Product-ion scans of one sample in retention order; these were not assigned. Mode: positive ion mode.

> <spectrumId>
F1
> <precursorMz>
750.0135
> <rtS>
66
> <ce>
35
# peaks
mz:89.0599 ab:100
mz:102.0537 ab:27
mz:102.9617 ab:26
mz:133.0863 ab:51
mz:134.9051 ab:37
mz:142.0542 ab:45
mz:147.0370 ab:54
mz:164.8955 ab:46
mz:185.8791 ab:42
mz:210.7958 ab:53
mz:224.2563 ab:50
mz:519.8905 ab:56
mz:520.0516 ab:54
mz:652.8017 ab:63

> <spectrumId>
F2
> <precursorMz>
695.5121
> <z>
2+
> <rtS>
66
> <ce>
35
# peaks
mz:123.8477 ab:9
mz:134.9512 ab:9
mz:145.2787 ab:10
mz:173.4547 ab:54
mz:173.4641 ab:100
mz:187.3804 ab:11
mz:207.2002 ab:12
mz:210.1384 ab:12
mz:217.4472 ab:13
mz:241.1640 ab:13
mz:258.0768 ab:12
mz:305.0024 ab:12
mz:351.7794 ab:12
mz:530.7122 ab:14
mz:746.5193 ab:12
mz:1191.2153 ab:13
mz:1345.9758 ab:20

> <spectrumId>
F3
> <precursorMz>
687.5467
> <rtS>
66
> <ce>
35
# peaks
mz:89.0598 ab:100
mz:133.0860 ab:78
mz:158.1160 ab:38
mz:222.0640 ab:47
mz:293.9388 ab:45
mz:332.7824 ab:39
mz:339.0468 ab:45
mz:384.7663 ab:44
mz:394.0969 ab:45
mz:407.3654 ab:41
mz:428.9033 ab:44
mz:541.1998 ab:40
mz:658.9110 ab:39
mz:687.5508 ab:62

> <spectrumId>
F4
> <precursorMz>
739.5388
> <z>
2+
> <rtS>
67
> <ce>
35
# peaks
mz:136.4639 ab:6
mz:145.0723 ab:6
mz:149.8463 ab:7
mz:168.9501 ab:8
mz:173.4590 ab:100
mz:198.0833 ab:7
mz:210.2776 ab:7
mz:214.6901 ab:8
mz:260.5469 ab:9
mz:264.9242 ab:8
mz:277.3308 ab:11
mz:333.3868 ab:9
mz:341.1669 ab:9
mz:476.7764 ab:10
mz:565.3619 ab:10
mz:1157.2919 ab:10

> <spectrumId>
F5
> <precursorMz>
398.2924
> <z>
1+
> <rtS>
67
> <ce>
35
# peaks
mz:64.9682 ab:97
mz:77.0464 ab:100
mz:213.9570 ab:89
mz:246.0107 ab:85
mz:326.1765 ab:97
mz:371.4590 ab:98
mz:372.2360 ab:97
mz:396.4799 ab:90

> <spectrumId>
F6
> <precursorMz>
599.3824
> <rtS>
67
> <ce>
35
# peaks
mz:89.0598 ab:100
mz:97.9436 ab:44
mz:125.9902 ab:37
mz:127.0262 ab:29
mz:129.9573 ab:29
mz:133.0862 ab:47
mz:154.9985 ab:34
mz:164.0272 ab:30
mz:236.2933 ab:31
mz:297.7044 ab:33
mz:317.2914 ab:34
mz:431.2953 ab:32

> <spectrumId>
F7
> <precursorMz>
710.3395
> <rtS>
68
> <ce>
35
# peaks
mz:89.0605 ab:100
mz:97.9844 ab:29
mz:109.0668 ab:29
mz:133.0870 ab:45
mz:134.0740 ab:33
mz:177.1136 ab:37
mz:625.0206 ab:33
mz:707.1818 ab:35

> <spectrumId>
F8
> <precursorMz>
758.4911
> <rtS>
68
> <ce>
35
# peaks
mz:107.0539 ab:35
mz:109.0773 ab:32
mz:139.9570 ab:52
mz:147.0143 ab:55
mz:165.8676 ab:48
mz:168.0737 ab:45
mz:177.8820 ab:52
mz:214.9632 ab:59
mz:267.1585 ab:54
mz:274.9388 ab:63
mz:283.2632 ab:100
mz:493.8737 ab:66
mz:755.2991 ab:60

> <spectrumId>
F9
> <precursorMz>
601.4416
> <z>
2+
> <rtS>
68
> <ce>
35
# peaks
mz:116.3602 ab:9
mz:123.5080 ab:9
mz:124.7312 ab:11
mz:126.2254 ab:9
mz:133.0860 ab:43
mz:133.4137 ab:11
mz:134.0896 ab:11
mz:139.3218 ab:9
mz:145.5021 ab:12
mz:151.4889 ab:11
mz:173.4569 ab:100
mz:173.4661 ab:30
mz:177.1126 ab:13
mz:182.9656 ab:10
mz:255.1503 ab:12
mz:285.0393 ab:13
mz:367.1990 ab:13
mz:416.2565 ab:20
mz:1037.7998 ab:16
mz:1094.4448 ab:15

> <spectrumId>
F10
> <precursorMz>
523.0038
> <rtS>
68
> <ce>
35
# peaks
mz:82.0128 ab:56
mz:86.0424 ab:59
mz:89.0598 ab:100
mz:133.0859 ab:61
mz:156.0037 ab:56
mz:161.8209 ab:79
mz:191.0921 ab:62
mz:341.7568 ab:61
mz:372.7538 ab:60
mz:386.8546 ab:66

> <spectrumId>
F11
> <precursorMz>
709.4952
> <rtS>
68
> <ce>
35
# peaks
mz:89.0602 ab:84
mz:118.1571 ab:40
mz:133.0866 ab:74
mz:156.8741 ab:47
mz:238.9464 ab:39
mz:322.7896 ab:42
mz:388.3973 ab:44
mz:394.2013 ab:44
mz:429.4930 ab:40
mz:439.2077 ab:59
mz:496.2739 ab:100
mz:664.4625 ab:91

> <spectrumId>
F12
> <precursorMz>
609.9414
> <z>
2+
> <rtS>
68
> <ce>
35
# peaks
mz:113.7613 ab:9
mz:117.1154 ab:8
mz:138.1506 ab:10
mz:140.5979 ab:10
mz:147.3336 ab:16
mz:147.3434 ab:15
mz:147.3529 ab:36
mz:147.3636 ab:38
mz:147.3735 ab:16
mz:147.3818 ab:12
mz:164.5484 ab:11
mz:173.4590 ab:100
mz:174.3083 ab:12
mz:185.6029 ab:13
mz:190.7841 ab:12
mz:209.8470 ab:13
mz:245.0396 ab:13
mz:256.7556 ab:11
mz:287.8422 ab:11
mz:307.8351 ab:13
mz:329.1667 ab:13
mz:350.5295 ab:14
mz:770.4231 ab:15
mz:973.1729 ab:12
mz:1136.5624 ab:14
mz:1166.4713 ab:19

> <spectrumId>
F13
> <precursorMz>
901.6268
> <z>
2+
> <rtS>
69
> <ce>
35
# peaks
mz:152.9979 ab:15
mz:162.4189 ab:15
mz:162.6788 ab:15
mz:173.4562 ab:100
mz:173.4656 ab:60
mz:176.4149 ab:17
mz:177.6785 ab:17
mz:183.7773 ab:17
mz:187.0268 ab:16
mz:194.4890 ab:16
mz:212.5962 ab:22
mz:220.4050 ab:19
mz:224.9057 ab:20
mz:238.6505 ab:21
mz:307.8712 ab:20
mz:488.0982 ab:21
mz:779.5930 ab:22
mz:890.2380 ab:22
mz:1015.4561 ab:24

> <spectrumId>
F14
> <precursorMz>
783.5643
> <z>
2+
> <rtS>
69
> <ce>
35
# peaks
mz:136.4568 ab:6
mz:144.4031 ab:6
mz:149.0770 ab:6
mz:153.1140 ab:6
mz:160.2372 ab:6
mz:173.4575 ab:100
mz:173.4666 ab:14
mz:258.7190 ab:7
mz:275.5319 ab:7
mz:333.1744 ab:9
mz:715.1014 ab:8
mz:1179.5684 ab:10
mz:1521.0623 ab:10
mz:1522.0499 ab:14

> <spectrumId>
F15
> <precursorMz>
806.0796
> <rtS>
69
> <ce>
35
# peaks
mz:87.0440 ab:33
mz:89.0598 ab:100
mz:133.0860 ab:66
mz:148.9158 ab:38
mz:163.8729 ab:42
mz:169.9052 ab:40
mz:177.1121 ab:73
mz:409.7959 ab:54
mz:508.7342 ab:53
mz:523.2221 ab:56
mz:706.3756 ab:54

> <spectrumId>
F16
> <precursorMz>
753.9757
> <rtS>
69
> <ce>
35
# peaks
mz:89.0598 ab:100
mz:133.0864 ab:69
mz:135.1282 ab:32
mz:136.8642 ab:40
mz:149.1465 ab:38
mz:177.1119 ab:52
mz:282.0888 ab:45
mz:329.7508 ab:48
mz:635.3816 ab:60
mz:727.3198 ab:57

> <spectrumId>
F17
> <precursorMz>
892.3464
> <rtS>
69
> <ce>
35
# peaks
mz:107.8710 ab:48
mz:111.0205 ab:62
mz:143.0130 ab:58
mz:145.0713 ab:57
mz:150.8267 ab:65
mz:197.2538 ab:69
mz:277.8763 ab:100
mz:286.2808 ab:87
mz:315.0282 ab:75
mz:424.6854 ab:97
mz:439.4276 ab:98
mz:683.0849 ab:91

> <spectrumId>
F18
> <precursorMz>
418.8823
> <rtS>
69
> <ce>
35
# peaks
mz:71.0856 ab:57
mz:84.9301 ab:15
mz:90.9768 ab:43
mz:96.0601 ab:15
mz:117.0017 ab:16
mz:149.0236 ab:100
mz:191.0935 ab:16
mz:193.9165 ab:15
mz:282.9048 ab:22
mz:293.2233 ab:17
mz:350.8947 ab:21

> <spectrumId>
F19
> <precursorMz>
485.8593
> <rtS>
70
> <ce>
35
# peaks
mz:89.0598 ab:100
mz:106.9737 ab:57
mz:108.1325 ab:41
mz:133.0862 ab:88
mz:366.2516 ab:45

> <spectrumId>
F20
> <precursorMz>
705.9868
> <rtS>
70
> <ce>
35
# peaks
mz:89.0603 ab:100
mz:133.0870 ab:53
mz:140.1452 ab:58
mz:161.1647 ab:43
mz:366.7832 ab:44
mz:427.0445 ab:50
mz:518.0162 ab:58
mz:585.9821 ab:46
mz:631.0872 ab:58

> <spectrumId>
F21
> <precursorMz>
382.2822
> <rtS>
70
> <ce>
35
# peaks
mz:73.0540 ab:98
mz:89.0598 ab:96
mz:100.0537 ab:88
mz:115.0755 ab:82
mz:164.9212 ab:98
mz:268.8245 ab:90
mz:313.9296 ab:100
mz:315.8830 ab:84
mz:351.3136 ab:82

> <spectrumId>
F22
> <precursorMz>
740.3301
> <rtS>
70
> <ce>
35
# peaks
mz:89.0598 ab:100
mz:97.9668 ab:36
mz:102.0614 ab:35
mz:102.8922 ab:34
mz:108.9592 ab:40
mz:123.8825 ab:43
mz:133.0860 ab:78
mz:300.7627 ab:67
mz:318.8774 ab:67
mz:575.9340 ab:66
mz:629.0478 ab:70

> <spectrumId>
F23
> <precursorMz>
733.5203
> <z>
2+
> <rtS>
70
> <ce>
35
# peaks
mz:131.0007 ab:7
mz:133.0862 ab:37
mz:134.2400 ab:7
mz:155.0987 ab:8
mz:173.4579 ab:100
mz:174.4370 ab:8
mz:177.1122 ab:10
mz:208.9201 ab:10
mz:336.2363 ab:11
mz:356.4223 ab:10
mz:382.5916 ab:11
mz:394.7525 ab:11
mz:410.1468 ab:12
mz:507.3516 ab:10
mz:750.9635 ab:20
mz:1127.7446 ab:12
mz:1192.4591 ab:15

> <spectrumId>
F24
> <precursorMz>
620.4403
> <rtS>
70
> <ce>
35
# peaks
mz:87.0440 ab:11
mz:89.0598 ab:28
mz:98.9573 ab:11
mz:121.0647 ab:14
mz:133.0862 ab:30
mz:165.0909 ab:13
mz:233.1907 ab:12
mz:277.2173 ab:15
mz:350.2527 ab:11
mz:355.1051 ab:10
mz:552.0110 ab:11
mz:603.4130 ab:28
mz:620.4431 ab:100

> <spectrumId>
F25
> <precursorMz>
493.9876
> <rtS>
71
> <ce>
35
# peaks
mz:69.0073 ab:39
mz:87.0441 ab:55
mz:89.0598 ab:100
mz:128.8903 ab:42
mz:133.0864 ab:54
mz:207.2638 ab:39
mz:227.7766 ab:44
mz:236.8545 ab:42
mz:275.7059 ab:43
mz:304.6862 ab:39
mz:319.8651 ab:43
mz:354.3671 ab:52
mz:384.3880 ab:47
mz:413.9372 ab:42
mz:427.7491 ab:43
mz:430.4753 ab:46
mz:461.3306 ab:43

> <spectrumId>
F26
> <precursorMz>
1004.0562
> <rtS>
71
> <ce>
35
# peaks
mz:116.9318 ab:45
mz:249.8015 ab:55
mz:473.7023 ab:73
mz:478.4801 ab:100
mz:825.7556 ab:64
mz:904.2925 ab:77

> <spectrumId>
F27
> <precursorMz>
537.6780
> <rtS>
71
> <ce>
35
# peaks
mz:89.0599 ab:100
mz:105.9005 ab:73
mz:159.0593 ab:68
mz:167.8106 ab:77
mz:228.1747 ab:77
mz:356.4195 ab:70
mz:358.0145 ab:73
mz:371.3392 ab:69
mz:447.9531 ab:74
mz:492.7790 ab:73

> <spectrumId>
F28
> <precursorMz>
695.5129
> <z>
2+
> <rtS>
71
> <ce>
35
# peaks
mz:133.0863 ab:16
mz:134.6710 ab:9
mz:146.1276 ab:8
mz:146.9362 ab:8
mz:157.4890 ab:8
mz:164.0394 ab:8
mz:173.4586 ab:100
mz:173.5867 ab:9
mz:190.7730 ab:9
mz:231.9022 ab:8
mz:233.4531 ab:8
mz:233.6489 ab:8
mz:591.6782 ab:13
mz:1104.0608 ab:11
mz:1138.2496 ab:11
mz:1336.2236 ab:11

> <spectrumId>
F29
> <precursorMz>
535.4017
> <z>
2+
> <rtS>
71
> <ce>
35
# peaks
mz:122.9667 ab:11
mz:126.4766 ab:11
mz:133.0860 ab:36
mz:133.6055 ab:13
mz:139.6259 ab:10
mz:147.3256 ab:14
mz:147.3453 ab:15
mz:147.3544 ab:46
mz:147.3641 ab:26
mz:147.3745 ab:16
mz:147.3836 ab:12
mz:150.6626 ab:11
mz:158.5739 ab:11
mz:160.9342 ab:12
mz:173.4605 ab:100
mz:177.1127 ab:20
mz:182.3859 ab:14
mz:192.3483 ab:13
mz:197.3428 ab:13
mz:199.7441 ab:12
mz:200.1282 ab:14
mz:219.9310 ab:12
mz:280.1865 ab:14
mz:353.3946 ab:14
mz:365.2538 ab:15
mz:432.2733 ab:14
mz:652.6468 ab:14
mz:815.1180 ab:16

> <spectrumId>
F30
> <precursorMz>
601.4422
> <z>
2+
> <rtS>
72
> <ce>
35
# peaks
mz:112.3265 ab:12
mz:116.1188 ab:8
mz:123.2762 ab:9
mz:133.0862 ab:53
mz:134.0894 ab:20
mz:134.1797 ab:11
mz:157.0964 ab:12
mz:166.2656 ab:14
mz:173.4541 ab:24
mz:173.4632 ab:100
mz:176.2655 ab:13
mz:177.1129 ab:23
mz:196.3024 ab:14
mz:205.5115 ab:12
mz:205.5291 ab:14
mz:211.2675 ab:14
mz:219.0114 ab:13
mz:221.1387 ab:17
mz:228.2935 ab:13
mz:305.6759 ab:12
mz:417.2600 ab:17
mz:484.7791 ab:14
mz:488.8139 ab:15
mz:534.7897 ab:15
mz:934.9179 ab:17
mz:1115.6002 ab:18
mz:1172.5220 ab:17

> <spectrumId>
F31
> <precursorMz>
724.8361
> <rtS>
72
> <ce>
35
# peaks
mz:87.0446 ab:35
mz:89.0605 ab:100
mz:133.0871 ab:51
mz:177.1135 ab:23
mz:185.1583 ab:18
mz:380.1091 ab:18
mz:660.3209 ab:20

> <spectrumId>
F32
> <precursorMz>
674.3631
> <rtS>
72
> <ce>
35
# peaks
mz:89.0600 ab:100
mz:133.0860 ab:79
mz:303.1601 ab:46
mz:320.3255 ab:40
mz:452.2173 ab:43
mz:644.2794 ab:44

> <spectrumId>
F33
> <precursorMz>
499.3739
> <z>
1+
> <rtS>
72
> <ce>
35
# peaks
mz:89.0599 ab:100
mz:104.9043 ab:34
mz:109.8754 ab:34
mz:110.0344 ab:33
mz:164.9212 ab:50
mz:220.8319 ab:32
mz:250.9299 ab:40
mz:294.8789 ab:49
mz:362.8674 ab:60
mz:430.7937 ab:57
mz:482.7095 ab:41

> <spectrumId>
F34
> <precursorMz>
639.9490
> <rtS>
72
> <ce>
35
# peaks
mz:86.9564 ab:75
mz:87.8743 ab:68
mz:89.0596 ab:100
mz:446.4651 ab:71
mz:561.5529 ab:74

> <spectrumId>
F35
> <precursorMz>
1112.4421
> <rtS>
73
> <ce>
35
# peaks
mz:130.8271 ab:62
mz:134.8494 ab:69
mz:196.0223 ab:74
mz:283.9426 ab:82
mz:285.0001 ab:87
mz:301.8262 ab:100
mz:392.8569 ab:88
mz:480.8222 ab:91
mz:708.3563 ab:94
mz:719.1249 ab:85
mz:724.6346 ab:93

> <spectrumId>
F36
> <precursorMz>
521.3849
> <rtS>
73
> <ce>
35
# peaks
mz:89.0597 ab:100
mz:92.0749 ab:50
mz:112.9464 ab:52
mz:133.0861 ab:91
mz:202.0541 ab:49
mz:204.8391 ab:47
mz:251.9752 ab:63

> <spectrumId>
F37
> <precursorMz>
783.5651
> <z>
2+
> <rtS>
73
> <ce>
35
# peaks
mz:133.0861 ab:27
mz:146.5772 ab:18
mz:173.4549 ab:43
mz:173.4640 ab:100
mz:175.0731 ab:21
mz:238.5406 ab:28
mz:239.1542 ab:24
mz:266.8015 ab:25
mz:282.9117 ab:23
mz:285.6111 ab:24
mz:298.3240 ab:26
mz:301.0029 ab:23
mz:371.1396 ab:23
mz:549.8542 ab:29
mz:563.3804 ab:24
mz:648.3994 ab:25
mz:764.0118 ab:38
mz:1522.0537 ab:33

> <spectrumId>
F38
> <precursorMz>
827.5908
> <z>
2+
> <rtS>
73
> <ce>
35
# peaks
mz:170.0372 ab:10
mz:173.4547 ab:56
mz:173.4642 ab:100
mz:185.9280 ab:13
mz:202.1342 ab:11
mz:202.7200 ab:12
mz:243.8724 ab:13
mz:305.9113 ab:13
mz:326.0294 ab:13
mz:810.8416 ab:16
mz:1051.1575 ab:15
mz:1260.1495 ab:15

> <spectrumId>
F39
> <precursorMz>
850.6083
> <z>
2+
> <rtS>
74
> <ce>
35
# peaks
mz:147.3343 ab:24
mz:147.3438 ab:41
mz:147.3536 ab:77
mz:147.3641 ab:45
mz:147.3737 ab:36
mz:147.3837 ab:19
mz:147.3923 ab:21
mz:164.3364 ab:28
mz:173.4548 ab:92
mz:173.4643 ab:100
mz:205.1326 ab:29
mz:260.6982 ab:27
mz:266.8223 ab:25
mz:348.6289 ab:28
mz:377.6961 ab:29
mz:419.4020 ab:29
mz:429.6374 ab:26
mz:509.4496 ab:26
mz:687.8432 ab:32
mz:850.6109 ab:37
mz:1214.6473 ab:28

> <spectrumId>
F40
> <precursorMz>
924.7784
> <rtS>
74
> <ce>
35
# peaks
mz:99.0859 ab:37
mz:102.0891 ab:36
mz:126.0180 ab:47
mz:133.0860 ab:100
mz:196.0282 ab:57
mz:486.9272 ab:74
mz:774.6304 ab:75
mz:846.4163 ab:78
mz:875.7044 ab:75

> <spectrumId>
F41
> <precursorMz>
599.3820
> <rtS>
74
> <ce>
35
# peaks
mz:85.9444 ab:36
mz:85.9527 ab:34
mz:89.0598 ab:100
mz:98.0744 ab:38
mz:98.1178 ab:34
mz:112.9008 ab:38
mz:133.0863 ab:86
mz:268.7032 ab:36
mz:448.7426 ab:37
mz:549.0571 ab:33

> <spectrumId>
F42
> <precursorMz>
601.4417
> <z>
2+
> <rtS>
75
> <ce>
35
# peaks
mz:127.6605 ab:9
mz:130.9107 ab:8
mz:133.0861 ab:51
mz:133.1395 ab:8
mz:134.0896 ab:12
mz:155.9942 ab:12
mz:167.8354 ab:10
mz:173.4526 ab:21
mz:173.4612 ab:100
mz:177.1128 ab:20
mz:181.1839 ab:12
mz:182.0362 ab:12
mz:183.8045 ab:14
mz:206.3553 ab:12
mz:268.2423 ab:12
mz:493.1978 ab:15
mz:870.3207 ab:14
mz:913.3956 ab:15
mz:949.6986 ab:15
mz:1097.6519 ab:14

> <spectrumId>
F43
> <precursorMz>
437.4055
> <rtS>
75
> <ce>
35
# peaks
mz:74.0984 ab:43
mz:161.1529 ab:60
mz:164.9208 ab:100
mz:181.0486 ab:45
mz:188.1577 ab:50
mz:257.3015 ab:42
mz:290.9575 ab:47

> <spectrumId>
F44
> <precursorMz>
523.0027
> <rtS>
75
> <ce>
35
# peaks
mz:89.0600 ab:85
mz:133.0859 ab:100
mz:135.1623 ab:72
mz:155.0604 ab:73
mz:172.9790 ab:77
mz:173.0160 ab:69
mz:173.0326 ab:71
mz:191.8716 ab:68
mz:252.9102 ab:68
mz:300.1099 ab:72
mz:399.1491 ab:80

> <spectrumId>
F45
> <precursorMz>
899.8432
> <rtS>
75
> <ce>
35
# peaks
mz:119.8665 ab:51
mz:143.8244 ab:58
mz:231.7960 ab:63
mz:239.0338 ab:76
mz:256.2481 ab:74
mz:282.1649 ab:72
mz:286.1124 ab:74
mz:321.8057 ab:73
mz:595.3801 ab:100
mz:751.0950 ab:83

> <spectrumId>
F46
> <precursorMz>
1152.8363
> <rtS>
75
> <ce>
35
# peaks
mz:128.9493 ab:57
mz:153.9707 ab:79
mz:206.0223 ab:94
mz:302.7115 ab:83
mz:553.8061 ab:77
mz:565.6686 ab:83
mz:606.6058 ab:89
mz:720.9023 ab:100
mz:1103.0375 ab:98

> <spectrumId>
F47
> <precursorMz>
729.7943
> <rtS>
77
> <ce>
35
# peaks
mz:87.0449 ab:31
mz:89.0604 ab:100
mz:102.0683 ab:14
mz:133.0871 ab:81
mz:146.0950 ab:12
mz:177.1133 ab:22
mz:196.8180 ab:12
mz:496.2777 ab:12
mz:517.2922 ab:11
mz:681.7313 ab:13
mz:683.3625 ab:12

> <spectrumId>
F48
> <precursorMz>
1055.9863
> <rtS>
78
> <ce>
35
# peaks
mz:102.9763 ab:17
mz:103.9735 ab:17
mz:112.9548 ab:20
mz:117.0907 ab:23
mz:133.0861 ab:100
mz:159.1122 ab:24
mz:177.1128 ab:35
mz:238.0820 ab:25
mz:310.7093 ab:27
mz:427.7222 ab:28
mz:653.9048 ab:34
mz:851.2960 ab:33

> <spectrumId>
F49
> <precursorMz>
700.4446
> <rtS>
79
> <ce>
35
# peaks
mz:87.0448 ab:38
mz:89.0605 ab:100
mz:90.9379 ab:8
mz:103.9629 ab:6
mz:117.0920 ab:14
mz:124.0815 ab:12
mz:133.0872 ab:92
mz:177.1138 ab:36
mz:199.1270 ab:8
mz:202.8491 ab:7
mz:221.1404 ab:21
mz:283.1772 ab:11
mz:590.8932 ab:7

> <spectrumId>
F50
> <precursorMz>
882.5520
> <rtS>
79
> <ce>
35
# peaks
mz:133.0862 ab:100
mz:147.0133 ab:31
mz:177.1125 ab:87
mz:186.9720 ab:35
mz:188.8136 ab:39
mz:211.9044 ab:38
mz:221.1382 ab:46
mz:421.2762 ab:41
mz:454.4931 ab:43
mz:456.7389 ab:45
mz:460.0700 ab:44
mz:507.2598 ab:41
mz:519.1019 ab:46
mz:582.4978 ab:45
mz:725.9942 ab:44

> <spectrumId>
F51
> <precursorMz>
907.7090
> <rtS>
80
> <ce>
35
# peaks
mz:116.0025 ab:18
mz:125.0533 ab:24
mz:133.0861 ab:100
mz:199.2357 ab:29
mz:412.0674 ab:28
mz:416.1262 ab:30
mz:472.8652 ab:29
mz:835.2595 ab:26

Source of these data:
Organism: Homo sapiens
Instrument: Obitrap ID-X Tribrid
This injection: material: tibial bone; clinical group: deceased body donor; decomposition stage: Fresh; method: reversed-phase C18, positive ESI, lipidomics; time: 2-10 days (fresh, pre-placement)
Project: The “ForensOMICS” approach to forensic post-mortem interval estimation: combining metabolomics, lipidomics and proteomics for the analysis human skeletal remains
